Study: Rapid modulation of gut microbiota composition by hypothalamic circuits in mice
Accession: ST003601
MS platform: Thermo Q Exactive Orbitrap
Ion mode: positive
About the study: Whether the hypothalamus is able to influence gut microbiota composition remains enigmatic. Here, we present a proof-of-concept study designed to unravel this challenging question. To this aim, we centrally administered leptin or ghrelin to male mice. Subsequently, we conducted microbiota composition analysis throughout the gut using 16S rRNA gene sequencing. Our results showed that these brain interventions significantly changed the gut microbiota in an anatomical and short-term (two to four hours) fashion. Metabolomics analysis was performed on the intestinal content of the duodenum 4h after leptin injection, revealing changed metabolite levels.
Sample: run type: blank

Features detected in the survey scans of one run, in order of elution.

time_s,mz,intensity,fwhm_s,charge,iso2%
1020,156.1334,3.0e4,13,-,-
1020,176.1056,2.8e4,16,-,-
1020,257.0515,2.5e4,22,-,-
1023,83.0630,3.3e5,26,-,-
1023,132.1018,1.5e5,662,-,-
1023,272.0416,1.2e5,26,-,-
1023,277.0333,1.1e5,22,-,-
1023,215.0646,6.6e4,19,-,-
1023,385.1474,5.6e4,16,-,-
1023,193.0828,3.4e4,16,-,-
1023,416.2057,3.4e4,16,-,-
1023,250.0725,2.6e4,22,-,-
1023,247.0195,2.4e4,19,-,-
1023,296.0239,2.1e4,22,-,-
1023,139.1229,1.8e4,68,-,-
1023,166.1227,1.6e4,32,-,-
1023,345.0205,1.6e4,19,-,-
1023,160.0967,1.5e4,35,-,-
1023,158.0929,1.2e4,29,-,-
1023,396.0021,1.2e4,19,-,-
1027,84.0574,4.1e5,64,-,-
1027,74.0601,3.7e5,29,-,-
1027,108.0682,3.5e5,35,-,-
1027,284.0682,1.1e5,26,-,-
1027,245.0227,8.5e4,22,-,-
1027,294.0231,7.3e4,22,-,-
1027,262.0861,7.2e4,26,-,-
1027,267.0045,5.8e4,26,-,-
1027,362.0107,2.7e4,16,-,-
1027,267.0781,2.6e4,22,-,-
1027,369.0456,2.5e4,26,-,-
1027,297.0577,2.5e4,26,-,-
1027,274.0420,2.4e4,16,-,-
1027,318.0363,2.4e4,22,-,-
1027,293.0083,1.7e4,22,-,-
1027,291.0492,1.6e4,16,-,-
1027,393.2967,1.6e4,48,-,-
1027,297.0958,1.5e4,19,-,-
1027,85.0842,1.2e4,32,-,-
1030,60.0447,2.1e5,161,-,-
1030,99.0917,3.3e4,90,-,-
1030,347.0635,2.9e4,35,-,-
1030,300.0421,2.8e4,32,-,-
1030,278.0601,2.1e4,19,-,-
1030,351.9820,1.9e4,29,-,-
1030,100.0722,1.9e4,16,-,-
1030,105.0386,1.9e4,48,-,-
1030,196.9960,9.7e3,65,-,-
1033,125.0821,1.8e4,187,-,-
1036,136.0616,6.2e4,13,-,-
1036,143.1178,2.0e4,328,-,-
1039,83.0404,1.4e5,48,-,-
1039,216.0065,1.1e4,26,-,-
1043,96.0637,2.8e5,23,-,-
1043,144.9880,1.9e4,16,-,-
1043,477.3089,1.4e4,19,-,-
1043,156.0654,1.3e4,16,-,-
1043,348.0697,1.2e4,68,-,-
1043,83.0836,9.9e3,13,-,-
1046,90.9766,1.8e5,106,-,-
1046,83.0803,1.1e5,26,-,-
1046,142.9385,9.6e4,142,-,-
1046,133.0971,3.8e4,36,-,-
1046,84.0443,3.1e4,189,-,-
1046,123.0916,2.1e4,232,-,-
1046,212.0949,1.5e4,68,-,-
1046,183.0191,1.5e4,19,-,-
1046,238.9069,1.4e4,26,-,-
1046,179.1178,1.2e4,58,-,-
1046,149.9967,1.0e4,16,-,-
1049,81.0646,4.1e4,119,-,-
1049,299.9123,1.3e4,19,-,-
1049,238.0038,1.2e4,23,-,-
1049,250.1774,1.1e4,23,-,-
1049,170.0923,1.1e4,39,-,-
1052,83.0809,1.1e5,39,-,-
1052,153.0110,1.2e4,19,-,-
1056,74.0944,2.7e4,32,-,-
1056,96.9217,2.6e4,225,-,-
1056,193.1435,1.5e4,58,-,-
1056,283.8895,1.4e4,87,-,-
1056,334.8750,1.3e4,32,-,-
1056,144.1746,1.2e4,32,-,-
1056,206.1901,1.1e4,23,-,-
1059,137.9831,1.8e4,203,-,-
1059,224.9881,1.6e4,48,-,-
1059,108.0808,1.6e4,203,-,-
1059,85.0842,1.3e4,13,-,-
1059,115.1229,1.2e4,26,-,-
1065,218.9809,2.0e4,200,-,-
1065,122.0596,9.9e3,39,-,-
1068,209.9459,1.7e5,219,-,-
1068,82.9449,3.8e4,87,-,-
1068,321.8840,2.3e4,199,-,-
1068,304.8937,2.3e4,164,-,-
1068,313.9281,1.9e4,158,-,-
1068,243.8897,1.7e4,109,-,-
1068,213.1595,1.5e4,145,-,-
1068,157.1083,1.3e4,35,-,-
1072,108.0681,3.3e5,48,-,-
1072,96.0637,2.9e5,292,-,-
1072,134.0633,1.2e5,218,-,-
1072,61.0287,1.2e5,55,-,-
1072,82.0527,4.7e4,58,-,-
1072,227.9159,4.3e4,206,-,-
1072,240.9434,4.1e4,200,-,-
1072,95.0634,3.7e4,32,-,-
1072,167.9224,3.6e4,113,-,-
1072,181.8992,3.3e4,203,-,-
1072,195.0054,3.1e4,437,-,-
1072,109.0760,2.6e4,154,-,-
1072,328.9151,2.6e4,45,-,-
1072,144.9880,2.4e4,100,-,-
1072,139.1229,2.2e4,48,-,-
1072,180.8943,2.1e4,77,-,-
1072,259.9152,1.8e4,97,-,-
1072,169.9772,1.7e4,180,-,-
1072,198.9784,1.6e4,45,-,-
1072,233.9126,1.5e4,116,-,-
1072,72.0445,1.5e4,350,-,-
1072,216.9225,1.4e4,93,-,-
1072,183.8964,1.3e4,58,-,-
1072,160.0967,1.3e4,64,-,-
1072,190.0197,1.1e4,16,-,-
1075,60.0810,2.0e5,19,-,-
1075,183.9651,6.4e4,129,-,-
1075,121.9744,5.1e4,215,-,-
1075,249.8978,3.3e4,103,-,-
1075,234.9563,2.3e4,68,-,-
1075,100.0790,1.8e4,52,-,-
1075,217.9646,1.6e4,84,-,-
1075,147.9773,1.5e4,42,-,-
1075,273.8606,1.5e4,16,-,-
1075,225.0149,1.4e4,51,-,-
1075,354.9311,1.4e4,74,-,-
1075,292.9057,1.4e4,32,-,-
1075,274.8656,1.3e4,19,-,-
1075,152.0387,1.1e4,35,-,-
1075,168.0160,9.6e3,22,-,-
1078,224.8921,1.4e4,52,-,-
1081,200.9721,1.5e4,93,-,-
1081,311.8553,1.4e4,39,-,-
1081,232.9118,1.3e4,39,-,-
1081,133.1052,1.3e4,132,-,-
1088,95.0635,3.6e4,84,-,-
1088,74.0947,2.8e4,32,-,-
1088,108.0574,1.9e4,113,-,-
1088,84.0555,1.5e4,748,-,-
1088,170.1286,1.5e4,35,-,-
1088,85.0842,1.3e4,19,-,-
1088,238.0037,1.2e4,16,-,-
1088,238.9067,1.1e4,16,-,-
1088,207.9505,1.0e4,39,-,-
1091,84.0574,3.6e5,35,-,-
1091,108.0681,3.1e5,19,-,-
1091,142.9481,7.4e4,209,-,-
1091,226.9360,5.0e4,212,-,-
1091,199.1429,2.6e4,13,-,-
1091,89.0595,1.4e4,32,-,-
1091,64.0180,1.4e4,23,-,-
1091,67.0373,1.2e4,100,-,-
1091,142.1105,1.0e4,26,-,-
1091,91.0416,1.0e4,32,-,-
1094,81.0424,9.2e4,29,-,-
1094,169.0607,3.1e4,373,-,-
1094,378.8730,1.4e4,84,-,-
1094,312.9027,1.3e4,84,-,-
1094,80.0450,1.1e4,51,-,-
1094,180.1594,1.1e4,32,-,-
1094,351.8537,1.0e4,48,-,-
1094,334.8747,1.0e4,29,-,-
1098,83.0808,1.3e5,35,-,-
1098,144.9773,1.5e4,42,-,-
1098,249.9149,1.3e4,42,-,-
1098,115.1229,1.2e4,48,-,-
1104,135.0028,4.9e4,212,-,-
1104,81.0644,4.0e4,77,-,-
1104,260.9314,3.3e4,77,-,-
1104,236.9068,2.6e4,389,-,-
1104,183.9853,2.6e4,32,-,-
1104,223.8838,1.8e4,87,-,-
1104,265.8717,1.4e4,64,-,-
1104,156.9484,1.4e4,35,-,-
1104,80.0260,1.3e4,45,-,-
1104,152.0998,1.3e4,51,-,-
1104,274.8654,1.0e4,19,-,-
1107,123.0997,1.8e4,77,-,-
1107,234.9468,1.4e4,87,-,-
1110,74.0987,2.9e4,45,-,-
1110,166.1226,1.3e4,74,-,-
1114,226.9512,3.5e4,206,-,-
1114,253.8968,2.1e4,93,-,-
1114,158.9219,2.1e4,196,-,-
1114,83.0729,1.8e4,29,-,-
1114,182.0092,1.6e4,35,-,-
1114,169.1263,1.6e4,26,-,-
1114,77.0912,1.3e4,48,-,-
1117,94.0525,3.6e5,80,-,-
1117,67.0418,3.3e5,61,-,-
1117,108.0681,3.0e5,247,-,-
1117,123.9407,2.5e5,151,-,-
1117,60.0811,2.4e5,64,-,-
1117,118.0862,2.0e5,527,-,-
1117,158.9640,1.2e5,215,-,-
1117,134.0633,1.2e5,38,-,-
1117,241.0016,1.1e5,389,-,-
1117,175.9541,1.0e5,206,-,-
1117,136.0617,6.5e4,61,-,-
1117,164.9204,5.8e4,193,-,-
1117,243.9414,4.5e4,196,-,-
1117,139.0866,4.2e4,550,-,-
1117,158.9124,3.1e4,103,-,-
1117,222.9541,2.9e4,206,-,-
1117,84.0443,2.8e4,61,-,-
1117,170.1175,2.5e4,93,-,-
1117,335.8796,2.2e4,190,-,-
1117,252.8997,2.2e4,100,-,-
1117,209.1383,2.1e4,668,-,-
1117,137.1028,1.6e4,19,-,-
1117,176.1134,1.5e4,119,-,-
1117,170.1287,1.5e4,39,-,-
1117,240.0962,1.5e4,87,-,-
1117,149.9967,1.4e4,174,-,-
1117,114.0549,1.4e4,45,-,-
1117,137.1074,1.3e4,29,-,-
1117,122.0597,1.3e4,26,-,-
1117,83.0758,1.1e4,19,-,-
1117,153.0659,1.0e4,32,-,-
1117,97.9683,1.0e4,19,-,-
1120,81.0254,4.2e4,42,-,-
1120,150.0913,2.3e4,671,-,-
1120,100.0722,2.2e4,87,-,-
1120,157.1699,2.2e4,29,-,-
1120,188.9784,1.8e4,19,-,-
1120,166.0863,1.7e4,103,-,-
1120,171.1127,1.6e4,74,-,-
1120,193.1434,1.5e4,71,-,-
1120,219.9439,1.5e4,80,-,-
1120,196.1260,1.5e4,154,-,-
1120,71.0605,1.3e4,80,-,-
1120,386.8617,1.1e4,55,-,-
1120,170.0923,1.1e4,61,-,-
1120,132.0655,1.1e4,26,-,-
1126,113.1072,2.3e4,421,-,-
1129,84.0574,3.5e5,13,-,-
1129,164.9299,2.2e4,109,-,-
1129,174.9379,2.2e4,222,-,-
1129,216.0202,1.9e4,177,-,-
1129,299.9119,1.1e4,32,-,-
1133,136.0616,4.8e4,13,-,-
1133,89.0595,1.6e4,74,-,-
1133,216.0065,1.5e4,58,-,-
1133,184.9897,1.1e4,29,-,-
1133,144.0656,1.1e4,26,-,-
1133,131.5335,1.0e4,29,-,-
1133,67.0427,1.0e4,16,-,-
1136,81.0507,2.2e4,61,-,-
1136,197.9799,1.6e4,180,-,-
1136,224.0833,1.5e4,49,-,-
1136,124.1121,1.1e4,19,-,-
1139,123.9714,2.0e4,122,-,-
1139,251.9563,1.3e4,135,-,-
1143,84.0574,3.6e5,29,-,-
1143,134.0633,1.3e5,23,1,36
1143,95.0637,3.4e4,19,-,-
1143,183.9745,2.2e4,193,-,-
1143,144.1746,1.6e4,135,-,-
1143,158.0811,1.4e4,55,-,-
1143,186.0186,1.3e4,29,-,-
1143,273.8607,1.3e4,32,-,-
1143,103.0583,1.2e4,19,-,-
1143,152.1182,1.2e4,45,-,-
1143,119.0896,1.2e4,42,-,-
1143,75.1022,1.0e4,39,-,-
1146,74.0601,3.8e5,42,-,-
1146,83.0397,1.2e5,29,-,-
1146,103.9551,9.0e4,142,-,-
1146,99.0553,8.2e4,867,-,-
1146,89.0708,6.2e4,90,-,-
1146,82.0526,4.1e4,19,-,-
1146,166.1073,2.6e4,244,-,-
1146,122.5471,1.5e4,48,-,-
1146,300.9972,1.5e4,51,-,-
1146,75.1027,1.5e4,16,-,-
1146,171.0056,1.3e4,23,-,-
1146,222.0547,1.2e4,23,-,-
1146,137.1074,1.1e4,23,-,-
1146,139.0178,1.1e4,68,-,-
1146,67.0373,1.1e4,26,-,-
1149,241.9612,2.2e4,39,-,-
1152,74.0942,3.5e4,42,-,-
1152,393.2967,1.6e4,109,-,-
1152,222.1123,1.3e4,35,-,-
1155,151.0352,9.6e4,90,-,-
1155,102.0338,2.8e4,103,-,-
1155,312.9312,1.6e4,64,-,-
1155,115.1229,1.0e4,16,-,-
1155,222.0161,1.0e4,35,-,-
1159,74.0601,4.0e5,16,-,-
1159,158.1539,6.6e4,767,-,-
1159,227.0336,2.7e4,55,-,-
1159,201.0732,2.6e4,572,-,-
1159,220.9344,2.2e4,71,-,-
1159,144.9761,2.1e4,119,-,-
1159,196.1179,2.0e4,71,-,-
1159,190.0198,1.5e4,77,-,-
1159,207.9892,1.4e4,32,-,-
1159,137.1031,1.4e4,45,-,-
1159,112.1120,1.3e4,45,-,-
1159,238.0038,1.2e4,48,-,-
1159,193.1434,1.1e4,23,-,-
1162,67.0418,2.8e5,29,-,-
1162,141.9581,6.0e4,158,-,-
1162,190.9792,4.1e4,23,-,-
1162,81.0643,4.1e4,119,-,-
1162,192.9761,3.0e4,13,-,-
1162,174.9532,2.9e4,103,-,-
1162,194.9750,1.8e4,16,-,-
1162,311.9134,1.7e4,200,-,-
1162,328.9041,1.6e4,100,-,-
1162,182.0091,1.4e4,74,-,-
1162,158.9482,1.1e4,26,-,-
1162,106.0321,1.1e4,16,-,-
1165,84.0574,3.5e5,45,-,-
1165,143.1542,2.3e4,16,-,-
1165,169.1263,1.7e4,161,-,-
1165,120.0808,1.6e4,174,-,-
1165,159.1240,1.5e4,209,-,-
1165,150.1276,1.2e4,26,-,-
1165,348.0698,1.1e4,36,-,-
1165,183.8966,1.1e4,36,-,-
1168,166.0862,1.6e4,90,-,-
1172,378.8726,1.5e4,77,-,-
1172,196.0167,1.4e4,203,-,-
1172,64.0181,1.4e4,26,-,-
1175,61.0287,1.4e5,100,-,-
1175,89.0708,5.4e4,19,-,-
1175,122.0600,1.5e4,13,-,-
1175,166.0974,1.4e4,48,-,-
1178,83.0811,9.3e4,19,-,-
1178,83.0414,7.5e4,19,-,-
1178,161.1647,3.5e4,19,-,-
1178,265.8716,1.9e4,32,-,-
1178,224.9880,1.6e4,90,-,-
1181,74.0988,2.6e4,32,-,-
1181,105.0461,1.5e4,22,-,-
1184,79.9898,4.3e5,19,-,-
1184,60.0810,2.2e5,39,-,-
1184,108.0571,2.1e4,22,-,-
1188,95.0635,3.0e4,64,-,-
1188,124.0968,1.7e4,96,-,-
1188,312.9029,1.1e4,26,-,-
1191,100.0791,1.9e4,26,-,-
1194,94.0525,3.0e5,13,-,-
1194,123.9407,2.7e5,13,-,-
1194,82.0526,4.3e4,39,-,-
1194,230.9148,3.0e4,122,-,-
1194,215.9796,2.7e4,209,-,-
1194,163.1328,2.4e4,447,-,-
1194,128.0706,2.2e4,488,-,-
1194,156.9483,1.6e4,32,-,-
1194,230.1749,1.6e4,93,-,-
1194,67.0373,1.5e4,26,-,-
1194,171.1127,1.4e4,32,-,-
1194,172.9142,1.3e4,55,-,-
1197,136.0617,5.5e4,71,-,-
1197,293.8956,4.9e4,203,-,-
1197,224.1854,3.5e4,411,-,-
1197,125.9388,2.0e4,206,-,-
1197,165.1022,1.9e4,247,-,-
1197,259.9152,1.7e4,61,-,-
1197,222.0162,1.4e4,26,-,-
1200,74.0601,3.9e5,22,-,-
1200,83.0629,2.8e5,45,-,-
1200,83.0405,1.3e5,32,-,-
1200,81.0257,3.9e4,119,-,-
1200,202.1437,2.6e4,418,-,-
1200,124.0393,2.2e4,495,-,-
1200,164.9672,2.2e4,93,-,-
1200,243.8994,1.7e4,177,-,-
1200,213.1596,1.7e4,125,-,-
1200,189.0520,1.5e4,55,-,-
1200,156.0654,1.4e4,190,-,-
1200,175.9929,1.2e4,19,-,-
1204,60.0810,2.3e5,19,-,-
1204,123.0552,1.8e5,552,1,-
1204,172.9562,7.8e4,212,-,-
1204,172.1524,6.0e4,658,-,-
1204,250.9027,5.5e4,203,-,-
1204,227.9253,3.7e4,183,-,-
1204,155.9738,3.4e4,819,-,-
1204,139.9146,3.1e4,67,-,-
1204,129.0521,2.9e4,164,-,-
1204,257.9336,2.8e4,80,-,-
1204,174.1124,2.3e4,257,-,-
1204,224.8921,1.9e4,84,-,-
1204,223.8838,1.8e4,61,-,-
1204,193.1434,1.6e4,29,-,-
1204,114.0549,1.6e4,99,-,-
1204,242.9404,1.6e4,26,-,-
